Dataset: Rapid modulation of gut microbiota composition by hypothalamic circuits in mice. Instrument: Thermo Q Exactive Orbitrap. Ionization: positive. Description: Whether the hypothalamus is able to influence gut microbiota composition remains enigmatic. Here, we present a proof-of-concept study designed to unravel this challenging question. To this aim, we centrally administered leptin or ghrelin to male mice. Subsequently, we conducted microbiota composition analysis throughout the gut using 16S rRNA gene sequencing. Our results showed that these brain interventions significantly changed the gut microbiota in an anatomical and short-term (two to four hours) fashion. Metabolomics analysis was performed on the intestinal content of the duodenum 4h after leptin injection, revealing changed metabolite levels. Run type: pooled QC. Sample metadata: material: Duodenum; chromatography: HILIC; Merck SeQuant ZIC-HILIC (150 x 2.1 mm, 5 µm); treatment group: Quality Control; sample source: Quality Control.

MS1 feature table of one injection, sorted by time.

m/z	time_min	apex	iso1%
173.1285	17.02	1.9e5	-
215.1390	17.02	1.3e5	-
120.0948	17.02	1.1e5	-
247.0374	17.02	1.0e5	-
121.0841	17.02	8.7e4	-
114.0554	17.02	8.6e4	-
196.0969	17.02	8.5e4	-
208.1192	17.02	4.9e4	-
156.1019	17.02	4.4e4	-
186.0873	17.02	4.3e4	-
182.0924	17.02	4.1e4	-
264.0276	17.02	4.1e4	-
183.1129	17.02	3.8e4	-
150.0914	17.02	3.8e4	-
267.0619	17.02	3.8e4	-
269.0193	17.02	3.7e4	-
400.3207	17.02	3.0e4	-
138.0428	17.02	3.0e4	-
151.0553	17.02	2.9e4	-
202.1438	17.02	2.4e4	-
185.1284	17.07	1.1e6	22
128.0706	17.07	1.1e6	6
246.1810	17.07	7.9e5	9
72.0809	17.07	4.7e5	-
369.2494	17.07	3.5e5	19
114.0626	17.07	3.2e5	-
83.0579	17.07	2.7e5	-
506.3012	17.07	7.9e4	-
310.1757	17.07	7.4e4	-
137.1074	17.07	3.8e4	-
186.0762	17.07	3.7e4	-
104.0706	17.12	1.2e6	-
118.0662	17.12	1.2e6	-
125.0710	17.12	6.1e5	-
111.0442	17.12	3.0e5	-
175.1076	17.12	1.4e5	-
135.0878	17.12	1.2e5	-
217.1546	17.12	6.4e4	-
123.0996	17.12	5.5e4	-
128.1433	17.12	5.5e4	-
290.1820	17.12	5.0e4	-
122.0696	17.12	4.7e4	-
115.0725	17.12	4.4e4	-
126.1278	17.12	4.4e4	-
202.1801	17.12	4.0e4	-
179.1179	17.12	3.2e4	-
148.0869	17.12	2.7e4	-
123.5944	17.18	1.5e5	-
205.1547	17.18	1.3e5	-
257.1243	17.23	3.8e5	-
329.1928	17.23	9.9e4	-
279.1062	17.23	8.9e4	-
260.1967	17.28	2.7e5	-
177.0610	17.28	1.1e5	-
345.2131	17.28	9.2e4	-
187.1442	17.28	5.3e4	-
406.2946	17.28	3.8e4	-
95.0240	17.28	3.6e4	-
137.0512	17.28	3.0e4	-
506.4924	17.28	2.7e4	-
115.0866	17.34	3.4e5	7
244.1654	17.34	1.1e5	-
246.1560	17.34	9.6e4	-
113.0903	17.34	3.3e4	-
147.9837	17.34	3.2e4	-
145.0972	17.34	2.6e4	-
141.9833	17.34	2.5e4	-
317.1930	17.39	2.4e5	-
338.1819	17.39	2.0e5	-
611.5432	17.39	4.4e4	-
214.1186	17.39	3.4e4	-
168.1132	17.39	3.0e4	-
355.3400	17.39	3.0e4	-
258.1096	17.39	2.8e4	-
136.1121	17.39	2.4e4	-
123.0553	17.45	9.2e5	-
114.0622	17.45	2.6e5	-
206.0553	17.45	1.2e5	-
131.1292	17.45	8.1e4	-
90.0943	17.45	5.3e4	-
81.0644	17.45	4.5e4	-
262.1760	17.45	4.3e4	-
441.3400	17.45	3.6e4	-
155.9739	17.45	3.2e4	-
438.3211	17.45	3.2e4	-
142.0975	17.45	2.9e4	-
193.9738	17.45	2.6e4	-
160.1081	17.45	2.6e4	-
330.2789	17.45	2.6e4	-
428.7842	17.50	9.3e4	-
181.0144	17.50	3.1e4	-
146.0601	17.50	2.6e4	-
284.1351	17.61	2.3e5	-
306.1169	17.61	7.4e4	-
278.1281	17.61	2.6e4	-
113.1074	17.61	2.6e4	-
222.1124	17.61	2.5e4	-
288.2280	17.66	3.0e5	-
243.1086	17.66	2.6e5	-
144.6178	17.66	1.2e5	-
260.1715	17.66	9.0e4	-
218.1497	17.66	6.6e4	-
228.1342	17.66	3.8e4	-
107.0604	17.66	3.2e4	-
355.2837	17.66	2.9e4	-
213.0982	17.71	6.6e5	-
270.1195	17.71	2.1e5	-
235.0800	17.71	8.7e4	-
213.6392	17.71	7.5e4	-
93.0651	17.71	3.3e4	-
289.1868	17.77	1.9e5	-
265.0906	17.77	4.9e4	-
174.1126	17.77	3.2e4	-
291.0325	17.77	3.1e4	-
132.0032	17.77	2.9e4	-
138.1026	17.82	4.9e4	-
104.0706	17.87	1.3e6	-
142.9386	17.87	8.1e4	-
331.1976	17.87	6.3e4	-
123.0997	17.87	4.3e4	-
189.1022	17.87	3.5e4	-
245.1858	17.87	3.1e4	-
227.1389	17.87	2.8e4	-
202.1802	17.87	2.7e4	-
150.0584	17.93	9.4e5	-
246.1559	17.93	7.6e5	-
167.1179	17.93	8.9e4	-
513.3087	17.93	6.3e4	55
284.1714	17.93	4.1e4	-
173.0434	17.93	3.3e4	-
118.0662	17.98	3.5e5	-
295.2265	17.98	4.8e4	-
112.0588	17.98	3.6e4	-
243.1702	17.98	3.3e4	-
85.0761	17.98	3.2e4	-
192.0768	17.98	3.2e4	-
195.1130	17.98	3.1e4	-
167.9224	17.98	3.0e4	-
183.1129	17.98	2.9e4	-
128.1433	17.98	2.7e4	-
137.0514	17.98	2.4e4	-
302.2435	18.03	1.2e5	-
319.1974	18.03	6.5e4	-
276.1665	18.09	9.3e5	-
287.2438	18.09	6.8e4	-
188.1281	18.09	2.6e4	-
144.9822	18.14	1.2e6	-
170.1651	18.14	9.7e5	9
232.1403	18.14	2.7e5	-
349.2079	18.14	2.4e5	-
291.1848	18.14	9.3e4	-
275.1711	18.14	7.0e4	-
183.9651	18.14	4.1e4	-
373.3138	18.14	4.1e4	-
122.0707	18.14	3.0e4	-
141.0481	18.14	2.7e4	-
199.1430	18.20	1.2e5	-
305.1817	18.20	9.6e4	-
158.0925	18.20	2.5e4	-
175.0865	18.20	2.4e4	-
240.1316	18.25	1.3e5	-
218.1498	18.31	7.7e5	-
83.0407	18.36	1.1e5	-
289.1615	18.41	1.0e5	-
526.3618	18.41	3.2e4	-
248.1603	18.47	9.5e5	10
161.1285	18.47	7.8e5	6
270.1422	18.47	2.1e5	-
291.1846	18.47	1.1e5	-
122.0710	18.47	4.3e4	-
572.2417	18.47	3.6e4	-
124.0393	18.47	2.8e4	-
104.0706	18.52	1.0e6	-
204.1343	18.52	2.6e5	-
139.0978	18.52	1.2e5	-
319.1721	18.57	3.6e4	-
74.0601	18.63	1.0e6	-
262.1508	18.63	6.5e5	-
114.0627	18.63	2.3e5	-
118.0663	18.63	2.2e5	-
246.1559	18.63	2.0e5	-
284.1327	18.63	1.0e5	-
213.1233	18.63	3.5e4	-
538.5188	18.63	3.2e4	-
115.0695	18.68	1.5e6	-
226.1549	18.68	3.0e4	-
110.0714	18.68	2.6e4	-
160.1081	18.68	2.5e4	-
196.1082	18.68	2.5e4	-
137.0514	18.68	2.4e4	-
218.1498	18.73	2.4e5	-
206.1519	18.73	2.0e5	-
261.1555	18.73	1.5e5	-
72.0445	18.73	2.8e4	-
275.1711	18.79	1.2e5	-
202.1802	18.79	2.6e4	-
138.1157	18.79	2.5e4	-
186.1237	18.79	2.5e4	-
175.1441	18.84	4.5e4	-
154.0611	18.84	3.0e4	-
